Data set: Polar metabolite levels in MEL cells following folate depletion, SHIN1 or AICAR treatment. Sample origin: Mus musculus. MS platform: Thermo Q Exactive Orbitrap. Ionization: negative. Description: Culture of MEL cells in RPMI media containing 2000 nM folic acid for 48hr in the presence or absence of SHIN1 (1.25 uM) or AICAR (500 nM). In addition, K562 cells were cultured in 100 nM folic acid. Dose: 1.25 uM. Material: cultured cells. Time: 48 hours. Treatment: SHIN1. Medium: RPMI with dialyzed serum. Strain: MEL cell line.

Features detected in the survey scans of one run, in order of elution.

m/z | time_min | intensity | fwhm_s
345.093 | 2.89 | 7.3e4 | 33
98.025 | 2.91 | 5.5e5 | 19
242.030 | 2.91 | 4.2e5 | 29
193.062 | 2.91 | 2.6e5 | 17
281.041 | 2.91 | 2.6e5 | 21
212.083 | 2.91 | 1.4e5 | 14
243.050 | 2.91 | 1.3e5 | 31
231.014 | 2.91 | 1.2e5 | 30
165.030 | 2.91 | 9.0e4 | 23
158.065 | 2.91 | 8.3e4 | 19
197.064 | 2.91 | 8.1e4 | 13
267.046 | 2.91 | 7.5e4 | 16
874.677 | 2.91 | 7.3e4 | 83
421.079 | 2.91 | 7.2e4 | 19
346.078 | 2.93 | 4.2e5 | 53
413.083 | 2.93 | 2.3e5 | 26
362.073 | 2.93 | 1.7e5 | 46
358.078 | 2.93 | 1.4e5 | 20
168.975 | 2.93 | 1.3e5 | 17
333.064 | 2.93 | 1.2e5 | 29
114.056 | 2.93 | 1.2e5 | 32
327.083 | 2.93 | 9.7e4 | 33
98.001 | 2.93 | 8.3e4 | 20
312.055 | 2.93 | 7.2e4 | 20
240.996 | 2.93 | 7.1e4 | 13
404.064 | 2.93 | 6.7e4 | 13
309.036 | 2.93 | 6.4e4 | 14
286.056 | 2.96 | 9.5e5 | 37
418.080 | 2.96 | 7.7e5 | 11
101.061 | 2.96 | 5.4e5 | 26
449.074 | 2.96 | 1.8e5 | 14
290.051 | 2.96 | 1.5e5 | 26
72.009 | 2.96 | 1.1e5 | 20
255.025 | 2.96 | 1.0e5 | 11
156.043 | 2.96 | 7.0e4 | 6
304.067 | 2.98 | 4.0e5 | 26
244.046 | 2.98 | 3.6e5 | 101
231.050 | 2.98 | 2.5e5 | 26
417.083 | 2.98 | 2.4e5 | 10
140.046 | 2.98 | 2.2e5 | 10
411.078 | 2.98 | 1.9e5 | 14
141.030 | 2.98 | 1.5e5 | 30
436.090 | 2.98 | 1.0e5 | 11
177.040 | 2.98 | 8.3e4 | 21
361.088 | 2.98 | 7.4e4 | 30
169.025 | 2.98 | 7.2e4 | 26
311.052 | 3.01 | 5.7e5 | 20
229.046 | 3.01 | 4.0e5 | 21
360.093 | 3.01 | 2.8e5 | 29
233.030 | 3.01 | 1.7e5 | 41
258.025 | 3.01 | 7.5e4 | 30
273.025 | 3.03 | 9.1e5 | 23
98.996 | 3.03 | 8.9e5 | 19
335.025 | 3.03 | 7.0e5 | 10
291.035 | 3.03 | 3.6e5 | 24
386.073 | 3.03 | 3.3e5 | 24
308.012 | 3.03 | 2.1e5 | 14
96.009 | 3.03 | 1.9e5 | 16
81.046 | 3.03 | 1.5e5 | 10
256.057 | 3.03 | 1.3e5 | 26
287.059 | 3.03 | 1.2e5 | 36
224.031 | 3.03 | 9.4e4 | 21
143.071 | 3.03 | 8.2e4 | 76
116.007 | 3.03 | 7.7e4 | 33
500.085 | 3.03 | 6.4e4 | 14
287.040 | 3.05 | 8.9e5 | 26
213.051 | 3.05 | 6.5e5 | 29
123.056 | 3.05 | 5.3e5 | 17
83.014 | 3.05 | 4.6e5 | 14
379.051 | 3.05 | 3.4e5 | 11
515.051 | 3.05 | 2.2e5 | 11
189.051 | 3.05 | 2.0e5 | 16
98.949 | 3.05 | 1.2e5 | 9
166.051 | 3.05 | 1.2e5 | 14
546.089 | 3.05 | 9.7e4 | 9
766.532 | 3.05 | 8.0e4 | 44
155.035 | 3.05 | 7.4e4 | 20
580.120 | 3.05 | 7.0e4 | 13
475.089 | 3.05 | 6.3e4 | 6
297.025 | 3.05 | 6.1e4 | 23
309.009 | 3.08 | 8.5e5 | 14
231.031 | 3.08 | 6.0e5 | 17
861.121 | 3.08 | 2.5e5 | 9
236.004 | 3.08 | 2.3e5 | 14
241.012 | 3.08 | 2.2e5 | 13
115.051 | 3.08 | 2.1e5 | 17
386.986 | 3.08 | 1.9e5 | 14
268.030 | 3.08 | 1.5e5 | 16
197.006 | 3.08 | 1.4e5 | 10
860.124 | 3.08 | 1.3e5 | 6
369.057 | 3.08 | 1.1e5 | 21
113.035 | 3.08 | 9.2e4 | 64
208.985 | 3.08 | 8.9e4 | 11
243.008 | 3.08 | 7.1e4 | 13
396.078 | 3.10 | 3.8e5 | 13
364.052 | 3.10 | 3.6e5 | 13
404.052 | 3.10 | 2.9e5 | 13
581.117 | 3.10 | 2.8e5 | 14
289.018 | 3.10 | 2.1e5 | 19
183.030 | 3.10 | 1.6e5 | 14
141.019 | 3.10 | 1.5e5 | 34
348.056 | 3.10 | 1.4e5 | 11
387.037 | 3.10 | 1.4e5 | 11
380.083 | 3.10 | 1.4e5 | 11
230.035 | 3.10 | 1.3e5 | 16
168.041 | 3.10 | 7.7e4 | 10
437.074 | 3.10 | 7.3e4 | 9
337.077 | 3.10 | 6.3e4 | 24
303.083 | 3.10 | 6.3e4 | 13
397.062 | 3.12 | 3.1e5 | 13
153.000 | 3.12 | 2.6e5 | 16
119.012 | 3.12 | 1.6e5 | 17
378.104 | 3.12 | 1.3e5 | 40
476.085 | 3.12 | 7.8e4 | 10
373.088 | 3.12 | 7.0e4 | 52
607.096 | 3.12 | 6.4e4 | 10
197.993 | 3.15 | 5.7e5 | 16
142.051 | 3.15 | 2.2e5 | 23
443.094 | 3.15 | 2.0e5 | 34
473.074 | 3.15 | 1.8e5 | 16
158.993 | 3.15 | 1.7e5 | 19
288.072 | 3.15 | 1.6e5 | 54
171.030 | 3.15 | 1.5e5 | 43
218.067 | 3.15 | 1.2e5 | 23
288.044 | 3.15 | 1.0e5 | 29
497.084 | 3.15 | 9.1e4 | 13
181.025 | 3.15 | 8.6e4 | 49
125.900 | 3.15 | 8.2e4 | 13
172.061 | 3.15 | 7.6e4 | 42
404.100 | 3.17 | 1.4e5 | 9
325.067 | 3.17 | 1.3e5 | 33
435.094 | 3.17 | 1.0e5 | 24
127.015 | 3.17 | 8.2e4 | 19
374.073 | 3.17 | 7.3e4 | 70
377.053 | 3.20 | 8.4e5 | 13
159.041 | 3.20 | 2.7e5 | 9
376.057 | 3.20 | 2.4e5 | 13
104.035 | 3.20 | 1.0e5 | 11
259.009 | 3.20 | 1.0e5 | 21
577.104 | 3.20 | 8.6e4 | 24
232.924 | 3.20 | 6.3e4 | 9
578.100 | 3.20 | 6.2e4 | 19
166.054 | 3.22 | 7.4e5 | 196
161.045 | 3.22 | 4.2e5 | 20
271.009 | 3.22 | 1.6e5 | 14
100.004 | 3.22 | 1.5e5 | 20
435.058 | 3.22 | 1.5e5 | 24
131.035 | 3.22 | 1.4e5 | 46
248.041 | 3.22 | 1.0e5 | 29
448.090 | 3.22 | 8.8e4 | 10
375.057 | 3.22 | 8.6e4 | 34
270.025 | 3.22 | 8.6e4 | 27
243.014 | 3.22 | 8.4e4 | 14
132.868 | 3.22 | 8.4e4 | 10
110.024 | 3.24 | 9.4e5 | 14
176.056 | 3.24 | 8.2e5 | 13
364.088 | 3.24 | 5.7e5 | 41
199.072 | 3.24 | 3.4e5 | 23
139.051 | 3.24 | 2.5e5 | 20
130.014 | 3.24 | 2.4e5 | 20
95.025 | 3.24 | 1.9e5 | 17
300.036 | 3.24 | 1.8e5 | 33
401.053 | 3.24 | 1.2e5 | 16
105.936 | 3.24 | 1.1e5 | 20
102.056 | 3.24 | 1.1e5 | 30
116.051 | 3.24 | 9.7e4 | 11
130.931 | 3.24 | 8.7e4 | 29
377.072 | 3.24 | 6.9e4 | 31
372.057 | 3.24 | 6.7e4 | 33
126.056 | 3.24 | 6.4e4 | 17
109.040 | 3.27 | 6.3e5 | 13
140.035 | 3.27 | 6.1e5 | 20
228.015 | 3.27 | 4.5e5 | 17
170.009 | 3.27 | 3.2e5 | 16
183.077 | 3.27 | 1.7e5 | 26
496.093 | 3.27 | 1.2e5 | 14
292.067 | 3.27 | 1.0e5 | 26
399.068 | 3.27 | 8.8e4 | 19
300.985 | 3.27 | 7.7e4 | 9
116.934 | 3.27 | 7.1e4 | 26
317.051 | 3.29 | 2.8e5 | 29
112.012 | 3.29 | 2.5e5 | 31
123.020 | 3.29 | 2.3e5 | 14
229.082 | 3.29 | 9.6e4 | 19
439.100 | 3.29 | 9.5e4 | 29
451.084 | 3.29 | 8.6e4 | 11
372.970 | 3.29 | 8.2e4 | 17
362.090 | 3.29 | 6.5e4 | 9
152.983 | 3.32 | 2.7e5 | 14
124.040 | 3.32 | 1.7e5 | 26
114.936 | 3.32 | 1.4e5 | 33
335.042 | 3.32 | 7.8e4 | 9
187.093 | 3.32 | 7.7e4 | 14
299.040 | 3.34 | 2.1e5 | 14
241.046 | 3.34 | 1.6e5 | 20
170.993 | 3.34 | 1.1e5 | 13
303.072 | 3.34 | 8.6e4 | 24
158.022 | 3.34 | 8.5e4 | 20
336.093 | 3.34 | 7.2e4 | 14
355.044 | 3.34 | 6.2e4 | 14
257.030 | 3.36 | 4.1e5 | 16
196.061 | 3.36 | 3.3e5 | 17
345.063 | 3.36 | 1.9e5 | 11
99.045 | 3.36 | 1.1e5 | 19
128.011 | 3.36 | 9.8e4 | 19
116.983 | 3.36 | 8.2e4 | 24
100.016 | 3.36 | 7.5e4 | 13
463.089 | 3.36 | 6.8e4 | 16
320.067 | 3.39 | 9.1e5 | 13
120.038 | 3.39 | 3.1e5 | 19
351.056 | 3.39 | 2.9e5 | 14
420.078 | 3.39 | 1.3e5 | 16
261.025 | 3.39 | 1.1e5 | 24
365.091 | 3.39 | 9.9e4 | 39
234.061 | 3.39 | 8.0e4 | 34
383.073 | 3.39 | 7.9e4 | 26
152.986 | 3.39 | 7.0e4 | 9
551.105 | 3.39 | 6.2e4 | 7
619.039 | 3.41 | 2.1e5 | 20
300.072 | 3.41 | 1.7e5 | 56
187.031 | 3.41 | 1.6e5 | 20
187.036 | 3.41 | 1.4e5 | 23
321.082 | 3.41 | 1.4e5 | 26
277.056 | 3.41 | 1.3e5 | 31
421.002 | 3.41 | 8.8e4 | 17
254.078 | 3.41 | 8.5e4 | 11
377.084 | 3.41 | 8.3e4 | 10
329.062 | 3.41 | 6.7e4 | 24
378.085 | 3.41 | 6.6e4 | 21
213.001 | 3.43 | 3.5e5 | 19
135.024 | 3.43 | 2.8e5 | 7
158.045 | 3.43 | 2.8e5 | 29
207.051 | 3.43 | 2.5e5 | 30
290.944 | 3.43 | 2.4e5 | 16
247.026 | 3.43 | 2.0e5 | 16
253.019 | 3.43 | 1.8e5 | 23
364.077 | 3.43 | 7.4e4 | 17
395.062 | 3.43 | 7.1e4 | 11
314.088 | 3.43 | 6.3e4 | 30
365.036 | 3.46 | 5.2e5 | 27
230.030 | 3.46 | 3.7e5 | 17
95.980 | 3.46 | 3.2e5 | 177
166.998 | 3.46 | 1.8e5 | 16
124.051 | 3.46 | 1.5e5 | 14
165.030 | 3.46 | 9.8e4 | 11
175.044 | 3.46 | 8.9e4 | 39
75.008 | 3.48 | 9.7e5 | 11
72.993 | 3.48 | 9.5e5 | 23
405.028 | 3.48 | 7.7e5 | 20
306.088 | 3.48 | 4.2e5 | 16
333.046 | 3.48 | 3.2e5 | 31
77.024 | 3.48 | 2.8e5 | 19
407.099 | 3.48 | 2.6e5 | 19
138.019 | 3.48 | 2.4e5 | 13
107.061 | 3.48 | 2.2e5 | 16
82.030 | 3.48 | 2.2e5 | 29
73.029 | 3.48 | 2.1e5 | 16
86.025 | 3.48 | 1.8e5 | 24
254.030 | 3.48 | 1.7e5 | 20
277.073 | 3.48 | 1.6e5 | 17
873.674 | 3.48 | 1.4e5 | 113
94.030 | 3.48 | 1.3e5 | 11
218.030 | 3.48 | 1.3e5 | 30
422.057 | 3.48 | 1.3e5 | 14
242.078 | 3.48 | 1.3e5 | 26
409.099 | 3.48 | 1.2e5 | 24
189.004 | 3.48 | 8.9e4 | 39
437.020 | 3.48 | 8.4e4 | 30
521.092 | 3.48 | 7.7e4 | 10
178.035 | 3.48 | 7.3e4 | 10
360.074 | 3.48 | 7.3e4 | 14
203.038 | 3.48 | 7.3e4 | 17
301.104 | 3.48 | 7.2e4 | 11
275.058 | 3.48 | 6.8e4 | 13
112.986 | 3.48 | 6.3e4 | 20
91.040 | 3.51 | 8.6e5 | 20
87.009 | 3.51 | 4.5e5 | 27
293.068 | 3.51 | 2.3e5 | 20
203.008 | 3.51 | 2.1e5 | 16
116.035 | 3.51 | 1.9e5 | 67
273.072 | 3.51 | 1.3e5 | 20
173.056 | 3.51 | 1.3e5 | 23
168.954 | 3.51 | 1.2e5 | 19
301.018 | 3.51 | 9.0e4 | 20
135.034 | 3.53 | 1.7e5 | 14
270.033 | 3.53 | 1.6e5 | 21
491.084 | 3.53 | 1.2e5 | 23
125.900 | 3.53 | 9.6e4 | 17
117.055 | 3.53 | 9.4e4 | 11
202.035 | 3.55 | 8.4e5 | 19
152.980 | 3.55 | 7.7e5 | 23
373.041 | 3.55 | 5.8e5 | 21
151.051 | 3.55 | 4.7e5 | 27
427.069 | 3.55 | 2.6e5 | 11
169.025 | 3.55 | 1.9e5 | 17
426.051 | 3.55 | 1.8e5 | 21
217.035 | 3.55 | 1.6e5 | 31
105.936 | 3.55 | 9.9e4 | 39
402.107 | 3.55 | 9.1e4 | 30
98.001 | 3.55 | 8.2e4 | 14
348.060 | 3.55 | 8.2e4 | 13
408.095 | 3.58 | 9.4e5 | 19
363.074 | 3.58 | 7.3e5 | 6
230.067 | 3.58 | 6.5e5 | 13
378.072 | 3.58 | 6.0e5 | 19
212.056 | 3.58 | 6.0e5 | 23
275.040 | 3.58 | 4.8e5 | 33
127.999 | 3.58 | 4.0e5 | 26
87.045 | 3.58 | 3.5e5 | 21
349.058 | 3.58 | 3.4e5 | 30
108.009 | 3.58 | 2.6e5 | 14
123.902 | 3.58 | 2.1e5 | 36
411.041 | 3.58 | 1.9e5 | 17
362.078 | 3.58 | 1.7e5 | 7
74.001 | 3.58 | 1.6e5 | 19
391.069 | 3.58 | 1.6e5 | 9
361.058 | 3.58 | 1.3e5 | 13
147.018 | 3.58 | 1.2e5 | 20
201.051 | 3.58 | 1.0e5 | 19
145.050 | 3.58 | 9.6e4 | 27
136.059 | 3.58 | 9.5e4 | 30
305.068 | 3.58 | 9.1e4 | 20
393.031 | 3.58 | 8.7e4 | 23
149.981 | 3.58 | 8.5e4 | 26
80.012 | 3.58 | 8.4e4 | 34
125.996 | 3.58 | 6.9e4 | 14
234.025 | 3.58 | 6.8e4 | 26
168.050 | 3.58 | 6.6e4 | 60
593.080 | 3.58 | 6.5e4 | 9
389.054 | 3.58 | 6.4e4 | 9
133.040 | 3.60 | 6.4e5 | 17
265.035 | 3.60 | 1.5e5 | 23
423.058 | 3.60 | 1.1e5 | 11
93.046 | 3.60 | 1.1e5 | 16
96.993 | 3.60 | 8.8e4 | 13
413.057 | 3.60 | 8.5e4 | 20
108.033 | 3.60 | 8.3e4 | 13
475.072 | 3.60 | 7.7e4 | 24
181.014 | 3.60 | 7.3e4 | 69
179.994 | 3.62 | 3.9e5 | 14
502.100 | 3.62 | 2.5e5 | 11
406.067 | 3.62 | 1.9e5 | 14
436.089 | 3.62 | 1.6e5 | 24
317.015 | 3.62 | 1.3e5 | 20
293.015 | 3.62 | 6.3e4 | 20
488.086 | 3.62 | 6.3e4 | 16
268.046 | 3.62 | 6.2e4 | 56
407.046 | 3.65 | 9.2e5 | 17
407.063 | 3.65 | 6.4e5 | 13
393.049 | 3.65 | 4.2e5 | 29
153.030 | 3.65 | 4.0e5 | 40
197.020 | 3.65 | 3.5e5 | 36
458.078 | 3.65 | 2.9e5 | 19
318.072 | 3.65 | 1.9e5 | 29
545.077 | 3.65 | 1.6e5 | 19
151.999 | 3.65 | 1.5e5 | 30
115.051 | 3.65 | 1.4e5 | 16
122.024 | 3.65 | 1.2e5 | 21
423.041 | 3.65 | 1.2e5 | 24
337.041 | 3.65 | 1.1e5 | 20
403.032 | 3.65 | 1.0e5 | 17
355.052 | 3.65 | 9.4e4 | 16
413.101 | 3.65 | 9.3e4 | 16
433.110 | 3.65 | 9.1e4 | 21
325.020 | 3.65 | 8.6e4 | 14
112.053 | 3.65 | 8.4e4 | 10
306.054 | 3.65 | 7.0e4 | 31
317.041 | 3.65 | 6.6e4 | 21
223.035 | 3.65 | 6.1e4 | 29
81.046 | 3.67 | 6.7e5 | 16
243.062 | 3.67 | 2.2e5 | 26
189.040 | 3.67 | 1.7e5 | 46
209.061 | 3.67 | 1.6e5 | 26
320.062 | 3.67 | 1.5e5 | 26
199.989 | 3.67 | 8.3e4 | 11
260.077 | 3.70 | 1.2e5 | 36
266.015 | 3.74 | 4.8e5 | 19
168.066 | 3.74 | 4.4e5 | 13
459.062 | 3.74 | 2.9e5 | 16
184.025 | 3.74 | 2.7e5 | 61
457.061 | 3.74 | 1.5e5 | 23
454.083 | 3.74 | 9.6e4 | 41
409.062 | 3.74 | 9.5e4 | 20
255.088 | 3.74 | 8.4e4 | 21
317.070 | 3.77 | 8.2e5 | 37
126.019 | 3.77 | 4.5e5 | 54
392.083 | 3.77 | 3.5e5 | 49
154.062 | 3.77 | 2.1e5 | 30
176.028 | 3.77 | 2.0e5 | 34
300.020 | 3.77 | 1.9e5 | 17
115.076 | 3.77 | 1.6e5 | 14
159.066 | 3.77 | 1.0e5 | 14
249.025 | 3.77 | 1.0e5 | 21
282.010 | 3.77 | 8.5e4 | 17
372.057 | 3.77 | 8.1e4 | 53
132.030 | 3.77 | 6.5e4 | 26
213.004 | 3.79 | 8.9e4 | 14
267.062 | 3.79 | 8.2e4 | 59
125.900 | 3.79 | 7.9e4 | 11
229.082 | 3.79 | 7.2e4 | 43
